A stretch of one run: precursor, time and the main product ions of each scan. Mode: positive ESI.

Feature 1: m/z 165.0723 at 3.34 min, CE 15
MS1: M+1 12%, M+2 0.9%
+++ > 25 %: [107.0350; 111.1481; 119.0711; 121.0498; 122.0588; 127.0420; 137.0786; 150.0097; 165.0739]
++ 5–25 %: [109.0933]

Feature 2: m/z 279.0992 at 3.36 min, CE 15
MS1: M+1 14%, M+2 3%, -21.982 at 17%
+++ > 25 %: [165.0726; 201.0222]
++ 5–25 %: [121.0519; 136.0747; 137.0799; 142.0555; 166.0758; 174.0782; 182.9935; 185.1088]

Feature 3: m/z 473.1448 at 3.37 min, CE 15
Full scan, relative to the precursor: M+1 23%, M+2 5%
+++ > 25 %: [301.1060]
++ 5–25 %: [165.0709; 165.0749; 297.1321]
+ ≤ 5 %: [137.0822; 145.0845; 166.0745; 187.0522; 297.1229; 339.0213]

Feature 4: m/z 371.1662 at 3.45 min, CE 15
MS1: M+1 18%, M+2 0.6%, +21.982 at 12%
+++ > 25 %: [117.0684; 163.9919; 179.9861; 191.0393; 197.1467; 214.0830; 264.0808; 289.9625; 362.9816; 371.1671]

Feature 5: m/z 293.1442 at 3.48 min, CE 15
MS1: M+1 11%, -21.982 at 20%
+++ > 25 %: [101.0426; 107.9660; 133.9826; 145.9811; 161.9767; 163.9915; 179.9859; 187.9911; 191.9858; 276.1231]

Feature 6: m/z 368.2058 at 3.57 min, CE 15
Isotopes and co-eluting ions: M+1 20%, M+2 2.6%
+++ > 25 %: [115.0561; 116.9726; 121.0637; 145.1073; 150.0910; 194.9080; 208.0568; 242.9650; 254.0154; 328.0580]

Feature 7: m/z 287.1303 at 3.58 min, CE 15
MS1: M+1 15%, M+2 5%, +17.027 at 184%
+++ > 25 %: [105.0441; 127.0565; 138.9879; 142.0251; 178.0078; 203.0805; 227.0209; 228.1132; 231.0894; 242.1513]

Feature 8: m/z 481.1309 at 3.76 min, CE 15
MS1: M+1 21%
+++ > 25 %: [305.0984]
++ 5–25 %: [306.1010; 307.1080]
+ ≤ 5 %: [244.0150; 287.0890; 307.1163; 307.1557; 308.1176; 353.3120; 481.1315]

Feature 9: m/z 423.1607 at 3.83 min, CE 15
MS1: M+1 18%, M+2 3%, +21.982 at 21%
+++ > 25 %: [423.1597]
++ 5–25 %: [141.0718; 147.0435; 165.0550; 189.0905; 203.1053; 207.1048; 231.0966; 245.1178; 297.0940]

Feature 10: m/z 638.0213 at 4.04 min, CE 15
+++ > 25 %: [117.0668; 145.0614; 186.0864; 214.0804; 232.0895; 285.1528; 486.3007; 543.3247; 613.3667; 613.8722]

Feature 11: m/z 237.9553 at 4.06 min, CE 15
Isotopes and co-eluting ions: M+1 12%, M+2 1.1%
+++ > 25 %: [105.0327; 117.0698; 129.0692; 132.9337; 134.0954; 137.9755; 141.0193; 144.0272; 163.1278; 167.9144]

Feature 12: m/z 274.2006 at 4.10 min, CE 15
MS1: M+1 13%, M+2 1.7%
+++ > 25 %: [119.9671; 142.0798; 145.1004; 146.1052; 151.9215; 173.9345; 185.0807; 187.0800; 257.0394; 266.8827]

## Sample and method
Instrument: Waters SYNAPT G2-S
